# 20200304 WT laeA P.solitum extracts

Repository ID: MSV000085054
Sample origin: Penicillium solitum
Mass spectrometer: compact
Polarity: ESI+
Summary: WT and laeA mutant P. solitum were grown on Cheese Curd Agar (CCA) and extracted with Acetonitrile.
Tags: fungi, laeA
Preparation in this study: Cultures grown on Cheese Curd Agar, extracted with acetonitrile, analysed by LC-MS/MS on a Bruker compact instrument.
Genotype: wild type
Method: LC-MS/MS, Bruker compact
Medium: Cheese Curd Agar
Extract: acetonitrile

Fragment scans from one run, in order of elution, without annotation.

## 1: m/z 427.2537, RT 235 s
115.088: 205,
116.068: 272,
127.090: 335,
169.140: 214,
171.108: 170,
171.133: 165,
183.152: 491,
185.120: 284,
199.106: 999,
200.113: 242,
202.121: 179,
211.142: 205,
211.160: 265,
317.058: 177

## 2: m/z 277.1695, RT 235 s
99.997: 308,
115.084: 190,
120.080: 781,
129.101: 396,
130.049: 300,
142.112: 166,
147.074: 338,
169.135: 434,
183.147: 242,
184.154: 234,
211.146: 999,
227.100: 422,
227.124: 226,
244.125: 441

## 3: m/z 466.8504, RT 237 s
156.079: 100,
185.165: 999,
186.167: 129,
213.159: 375,
363.804: 90,
364.151: 78,
396.489: 63,
396.795: 74,
434.195: 140,
434.528: 89,
434.858: 115,
435.192: 87,
439.169: 124,
466.855: 130

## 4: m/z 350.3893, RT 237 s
110.071: 626,
115.085: 719,
120.078: 291,
129.101: 332,
156.078: 999,
185.163: 790,
269.162: 236,
310.179: 241,
317.888: 261,
317.963: 263,
320.653: 250,
329.129: 222,
339.155: 236,
347.837: 288

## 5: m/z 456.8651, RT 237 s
116.070: 338,
156.076: 178,
185.162: 999,
213.167: 181,
390.765: 209,
393.164: 192,
404.156: 203,
404.852: 206,
414.787: 178,
418.096: 220,
424.210: 181,
430.238: 247,
437.246: 211,
455.283: 189

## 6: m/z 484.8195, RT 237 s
185.165: 999,
186.174: 128,
213.162: 509,
217.118: 624,
218.129: 128,
244.126: 153,
270.154: 285,
286.170: 138,
414.100: 153,
414.128: 150,
415.101: 177,
452.831: 170,
479.777: 137,
482.154: 128

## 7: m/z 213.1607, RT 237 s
95.065: 82,
109.063: 88,
111.079: 151,
118.913: 77,
120.909: 78,
127.014: 87,
131.930: 999,
132.934: 155,
133.925: 130,
138.075: 87,
138.953: 85,
149.938: 208,
151.970: 77,
166.970: 83

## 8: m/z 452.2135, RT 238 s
110.072: 432,
115.087: 276,
140.031: 250,
156.075: 534,
185.164: 999,
186.167: 667,
209.090: 264,
212.137: 298,
213.094: 255,
213.159: 279,
261.134: 255,
352.179: 289,
356.124: 359,
413.196: 260

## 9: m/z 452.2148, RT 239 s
110.070: 251,
115.086: 214,
147.074: 141,
156.076: 358,
185.048: 153,
185.163: 999,
186.168: 395,
213.159: 337,
244.123: 153,
356.127: 152,
363.175: 144,
412.214: 141,
433.205: 233,
442.223: 142

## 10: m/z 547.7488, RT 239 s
169.133: 134,
199.154: 127,
213.122: 352,
279.134: 116,
313.152: 126,
326.207: 139,
339.202: 131,
425.223: 142,
449.225: 246,
449.720: 210,
498.209: 999,
498.710: 548,
499.212: 144,
546.248: 116

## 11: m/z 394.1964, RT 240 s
102.056: 240,
105.034: 307,
110.071: 615,
120.083: 759,
156.105: 326,
183.117: 573,
184.124: 384,
195.119: 238,
201.122: 999,
209.128: 238,
220.860: 218,
231.127: 223,
311.174: 240,
330.197: 234

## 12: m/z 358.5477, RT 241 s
116.070: 163,
120.082: 39,
136.077: 62,
165.072: 28,
182.086: 31,
217.133: 999,
218.137: 142,
245.128: 491,
246.129: 83,
263.139: 273,
264.142: 45,
279.137: 61,
323.697: 39,
332.701: 43

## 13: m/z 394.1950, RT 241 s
102.055: 417,
110.072: 408,
120.078: 321,
129.099: 337,
138.095: 167,
155.097: 165,
166.093: 383,
183.112: 600,
197.129: 220,
201.124: 999,
202.124: 220,
327.165: 266,
329.184: 266,
348.203: 190

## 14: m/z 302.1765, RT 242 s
102.055: 95,
113.963: 109,
116.069: 204,
119.049: 152,
129.106: 357,
136.075: 999,
137.077: 201,
147.042: 131,
196.921: 105,
217.100: 264,
226.106: 217,
226.157: 224,
243.891: 111,
297.241: 91

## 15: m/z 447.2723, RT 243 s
110.071: 864,
115.088: 165,
116.070: 194,
129.100: 216,
156.077: 735,
167.082: 183,
185.166: 999,
213.085: 137,
225.166: 140,
238.084: 133,
269.125: 156,
269.165: 160,
417.235: 127,
425.254: 127

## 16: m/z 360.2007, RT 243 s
96.082: 119,
98.061: 85,
110.077: 152,
111.009: 74,
116.071: 881,
120.080: 999,
121.084: 154,
129.102: 146,
155.075: 79,
176.983: 78,
211.020: 81,
217.132: 533,
218.134: 108,
263.139: 166

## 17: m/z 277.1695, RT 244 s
98.061: 137,
115.090: 148,
126.055: 104,
130.051: 548,
147.076: 327,
169.134: 485,
183.150: 635,
184.153: 110,
197.128: 104,
211.143: 999,
212.152: 132,
227.105: 216,
244.130: 283,
264.208: 113

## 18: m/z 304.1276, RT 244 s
102.054: 319,
114.089: 144,
116.070: 277,
119.052: 253,
129.101: 449,
136.075: 365,
137.077: 186,
208.098: 137,
217.090: 164,
223.055: 235,
226.101: 999,
231.095: 171,
235.108: 162,
253.029: 168

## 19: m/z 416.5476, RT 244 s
156.073: 245,
185.095: 291,
185.171: 999,
213.088: 392,
227.109: 224,
270.145: 215,
345.833: 399,
346.165: 526,
350.075: 173,
357.696: 178,
358.198: 210,
361.185: 245,
362.185: 235,
412.206: 270

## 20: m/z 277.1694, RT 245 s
98.058: 161,
115.087: 120,
116.072: 90,
130.049: 494,
147.077: 398,
169.133: 490,
170.134: 93,
183.150: 999,
184.152: 96,
197.130: 120,
211.143: 738,
212.156: 134,
227.103: 384,
244.128: 389

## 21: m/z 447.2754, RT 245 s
110.071: 632,
112.090: 228,
113.074: 262,
116.070: 438,
129.101: 394,
156.078: 999,
167.080: 312,
185.167: 620,
212.142: 281,
213.096: 210,
215.019: 214,
227.120: 266,
269.167: 517,
438.238: 232

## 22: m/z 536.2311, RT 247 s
105.045: 207,
157.097: 571,
159.077: 568,
185.093: 999,
186.092: 256,
187.072: 226,
221.125: 221,
253.115: 905,
256.136: 221,
350.171: 948,
358.188: 444,
359.194: 215,
383.936: 242,
393.371: 245

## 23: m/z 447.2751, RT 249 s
116.070: 999,
117.072: 107,
129.103: 94,
187.139: 144,
215.137: 340,
233.150: 301,
310.211: 108,
319.706: 132,
324.196: 288,
333.202: 97,
375.746: 486,
376.243: 345,
389.735: 91,
438.230: 100

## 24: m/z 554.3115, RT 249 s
169.133: 42,
183.148: 245,
184.152: 27,
197.131: 24,
211.144: 466,
212.146: 74,
214.123: 42,
244.127: 79,
245.113: 999,
246.118: 79,
310.213: 85,
311.214: 24,
344.182: 43,
441.226: 23

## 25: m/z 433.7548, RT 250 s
116.073: 198,
155.077: 179,
175.126: 258,
181.097: 277,
209.093: 400,
271.169: 213,
280.162: 202,
353.244: 186,
354.237: 188,
371.249: 330,
377.713: 179,
382.702: 181,
428.267: 999,
429.263: 288

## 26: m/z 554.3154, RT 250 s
169.133: 42,
183.149: 220,
184.148: 27,
197.128: 54,
211.145: 628,
212.149: 67,
227.103: 19,
245.113: 999,
246.117: 123,
247.119: 16,
310.213: 88,
311.218: 20,
344.180: 30,
441.242: 19

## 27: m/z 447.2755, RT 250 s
116.070: 999,
117.073: 163,
129.100: 117,
197.128: 103,
212.105: 110,
215.139: 211,
229.181: 116,
319.205: 133,
324.691: 111,
333.209: 101,
375.746: 321,
376.256: 253,
389.743: 239,
390.241: 101

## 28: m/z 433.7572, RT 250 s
116.070: 149,
169.132: 212,
181.099: 194,
197.128: 144,
209.096: 371,
231.062: 148,
268.171: 193,
280.171: 281,
367.246: 114,
369.734: 130,
371.237: 145,
428.262: 999,
429.260: 169,
429.323: 112

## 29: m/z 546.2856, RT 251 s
116.071: 212,
136.074: 111,
147.075: 112,
171.109: 79,
233.126: 999,
234.131: 129,
244.160: 74,
261.127: 384,
262.121: 75,
268.168: 121,
269.160: 79,
279.133: 187,
332.157: 65,
376.195: 79

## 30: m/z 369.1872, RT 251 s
110.070: 999,
120.079: 583,
144.077: 140,
166.086: 406,
173.093: 145,
207.124: 238,
235.120: 864,
236.128: 205,
251.150: 125,
252.166: 120,
285.057: 133,
328.182: 133,
354.167: 719,
355.175: 233

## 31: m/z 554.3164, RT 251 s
126.054: 18,
169.135: 44,
183.150: 193,
197.129: 48,
211.144: 491,
212.146: 61,
245.113: 999,
246.117: 119,
282.216: 16,
292.204: 17,
310.213: 88,
311.216: 23,
344.186: 29,
441.236: 18

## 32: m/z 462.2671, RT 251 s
181.101: 403,
185.162: 444,
197.129: 614,
199.111: 359,
209.094: 808,
211.103: 222,
232.146: 203,
280.163: 689,
281.182: 277,
308.155: 363,
393.263: 257,
397.748: 334,
428.256: 999,
428.313: 270

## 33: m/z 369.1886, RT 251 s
110.072: 999,
120.080: 658,
159.090: 438,
166.089: 230,
235.117: 843,
236.162: 156,
251.151: 266,
253.134: 170,
262.049: 164,
288.831: 130,
299.063: 170,
354.168: 763,
355.203: 238,
366.173: 174

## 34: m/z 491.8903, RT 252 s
197.131: 239,
215.139: 794,
217.131: 282,
243.136: 848,
245.115: 452,
324.198: 290,
378.158: 999,
378.830: 441,
411.849: 239,
459.526: 248,
484.236: 222,
489.236: 387,
489.736: 239,
490.233: 421

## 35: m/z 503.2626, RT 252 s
110.071: 978,
138.071: 93,
178.132: 141,
179.142: 89,
201.124: 119,
206.137: 73,
207.123: 86,
223.155: 999,
224.160: 170,
235.110: 73,
251.148: 488,
253.118: 103,
290.161: 113,
338.190: 78

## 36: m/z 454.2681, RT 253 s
102.055: 83,
132.100: 59,
155.081: 39,
169.134: 439,
181.097: 999,
197.128: 318,
199.108: 501,
209.091: 874,
226.122: 75,
227.103: 152,
231.171: 175,
262.158: 46,
280.164: 52,
328.224: 116

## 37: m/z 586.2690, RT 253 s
104.052: 140,
169.129: 177,
185.167: 544,
201.121: 136,
213.087: 155,
213.158: 381,
241.085: 303,
247.131: 999,
297.151: 150,
312.154: 531,
313.158: 138,
328.232: 163,
340.140: 626,
407.975: 132

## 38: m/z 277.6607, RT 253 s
102.056: 252,
116.072: 165,
120.080: 318,
129.100: 381,
130.049: 419,
166.088: 145,
169.132: 427,
183.148: 713,
211.144: 999,
212.151: 164,
226.156: 173,
227.102: 218,
245.112: 192,
264.209: 182

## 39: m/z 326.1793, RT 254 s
120.082: 999,
129.097: 152,
226.106: 170,
226.156: 448,
246.868: 365,
264.868: 440,
268.124: 358,
273.119: 191,
279.134: 233,
282.124: 342,
282.890: 188,
285.279: 335,
286.279: 215,
320.808: 186

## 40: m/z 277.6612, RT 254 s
102.054: 176,
120.080: 303,
126.054: 110,
129.101: 218,
130.051: 210,
148.061: 150,
166.084: 135,
169.134: 476,
183.148: 775,
211.144: 999,
212.149: 130,
227.102: 131,
245.117: 211,
264.208: 132

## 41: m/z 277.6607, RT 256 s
98.058: 97,
102.058: 169,
116.068: 107,
120.080: 460,
130.053: 328,
148.060: 180,
169.132: 316,
183.149: 999,
197.128: 153,
211.145: 880,
212.144: 172,
227.111: 137,
245.111: 446,
264.211: 195

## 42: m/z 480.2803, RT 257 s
116.069: 383,
129.101: 145,
155.083: 999,
183.152: 705,
211.145: 279,
224.142: 174,
240.165: 383,
241.165: 158,
252.134: 556,
268.165: 203,
269.180: 168,
337.221: 782,
338.220: 164,
365.234: 225

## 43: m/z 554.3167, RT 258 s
126.055: 21,
169.134: 47,
183.149: 220,
184.152: 23,
197.128: 51,
211.144: 579,
212.147: 69,
245.113: 999,
246.116: 133,
292.201: 19,
310.213: 91,
311.216: 19,
344.182: 26,
554.320: 21

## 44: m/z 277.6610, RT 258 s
102.056: 182,
120.081: 321,
126.054: 114,
130.050: 370,
148.060: 131,
166.085: 107,
169.134: 456,
183.149: 891,
184.151: 98,
197.131: 156,
211.145: 999,
227.102: 129,
245.115: 213,
264.206: 134

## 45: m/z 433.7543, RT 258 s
116.071: 90,
169.133: 214,
175.118: 178,
181.097: 369,
185.167: 91,
197.126: 193,
209.092: 401,
280.165: 128,
308.161: 92,
371.244: 226,
393.248: 117,
411.236: 98,
428.260: 999,
429.267: 286

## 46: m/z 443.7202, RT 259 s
129.102: 493,
130.089: 570,
147.073: 563,
147.110: 427,
159.093: 329,
294.123: 999,
322.126: 381,
340.135: 345,
341.029: 377,
386.705: 718,
387.193: 311,
405.686: 534,
426.696: 763,
427.199: 461

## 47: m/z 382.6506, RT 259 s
102.057: 999,
136.080: 242,
147.076: 299,
156.075: 718,
185.162: 252,
197.129: 952,
215.138: 387,
218.106: 303,
281.100: 422,
330.861: 234,
349.806: 232,
358.130: 271,
360.134: 269,
363.812: 656

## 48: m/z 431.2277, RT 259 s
120.080: 486,
127.087: 230,
129.106: 222,
141.102: 999,
155.082: 184,
169.098: 899,
169.137: 248,
175.121: 463,
181.096: 510,
209.091: 325,
217.133: 391,
245.126: 222,
354.208: 241,
428.261: 328

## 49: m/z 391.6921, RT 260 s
110.070: 460,
120.081: 999,
121.084: 143,
127.087: 155,
128.073: 140,
149.024: 116,
155.078: 246,
217.132: 135,
228.167: 121,
271.103: 638,
272.102: 191,
318.158: 555,
319.163: 157,
348.157: 144

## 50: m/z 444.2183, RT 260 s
101.075: 362,
129.105: 736,
147.071: 534,
209.095: 537,
227.065: 382,
227.104: 443,
261.119: 554,
294.122: 936,
340.130: 576,
386.705: 999,
387.197: 465,
425.243: 481,
426.694: 949,
435.227: 365

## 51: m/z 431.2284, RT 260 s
116.069: 649,
120.080: 492,
141.103: 999,
155.078: 235,
169.095: 912,
169.131: 280,
170.102: 294,
175.118: 306,
181.100: 319,
209.092: 302,
217.131: 742,
245.131: 216,
246.129: 213,
263.138: 341

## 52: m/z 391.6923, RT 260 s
110.071: 529,
120.081: 999,
128.070: 177,
136.074: 79,
155.082: 226,
197.129: 76,
226.155: 155,
240.167: 137,
241.120: 84,
252.139: 101,
271.102: 317,
318.157: 393,
318.658: 181,
377.237: 95

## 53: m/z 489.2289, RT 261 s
156.075: 258,
197.129: 281,
212.102: 114,
215.139: 999,
217.132: 128,
243.136: 579,
245.124: 211,
342.172: 116,
345.833: 147,
378.160: 294,
461.206: 103,
469.226: 149,
469.720: 118,
480.221: 261

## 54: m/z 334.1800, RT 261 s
110.072: 328,
116.069: 118,
120.080: 999,
121.083: 158,
127.086: 186,
147.072: 109,
155.082: 470,
156.076: 939,
157.080: 211,
167.109: 100,
183.143: 106,
235.120: 142,
252.131: 228,
269.160: 145

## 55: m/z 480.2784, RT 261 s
110.068: 124,
155.081: 999,
183.153: 490,
184.156: 128,
211.144: 149,
229.155: 157,
240.172: 132,
252.131: 179,
252.157: 134,
253.135: 183,
268.159: 142,
269.166: 130,
337.226: 587,
338.228: 129

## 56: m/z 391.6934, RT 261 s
110.071: 384,
120.082: 999,
121.083: 108,
127.085: 157,
155.082: 168,
183.150: 103,
217.134: 162,
245.124: 78,
271.103: 802,
272.108: 121,
318.160: 555,
318.660: 187,
319.160: 101,
337.220: 127

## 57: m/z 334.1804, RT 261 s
110.072: 410,
120.082: 801,
127.088: 194,
129.100: 119,
155.079: 663,
156.076: 999,
157.075: 106,
183.148: 189,
202.864: 75,
217.142: 95,
247.970: 74,
252.153: 113,
261.142: 127,
272.149: 80

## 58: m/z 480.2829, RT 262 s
110.067: 258,
155.084: 999,
156.081: 166,
169.001: 166,
183.148: 645,
213.122: 244,
240.173: 399,
252.130: 643,
268.167: 414,
298.334: 177,
337.220: 882,
338.217: 195,
351.953: 206,
365.226: 220

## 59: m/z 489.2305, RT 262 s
110.070: 207,
120.083: 187,
156.077: 323,
169.132: 188,
197.128: 344,
208.106: 144,
215.140: 999,
217.137: 189,
243.134: 293,
245.117: 467,
245.145: 153,
342.168: 173,
425.284: 137,
469.220: 152

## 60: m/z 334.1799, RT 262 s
103.058: 116,
110.072: 419,
120.081: 999,
127.086: 352,
148.952: 174,
155.081: 695,
156.078: 797,
157.081: 150,
190.015: 123,
211.138: 118,
217.136: 142,
249.933: 158,
252.131: 175,
279.140: 163
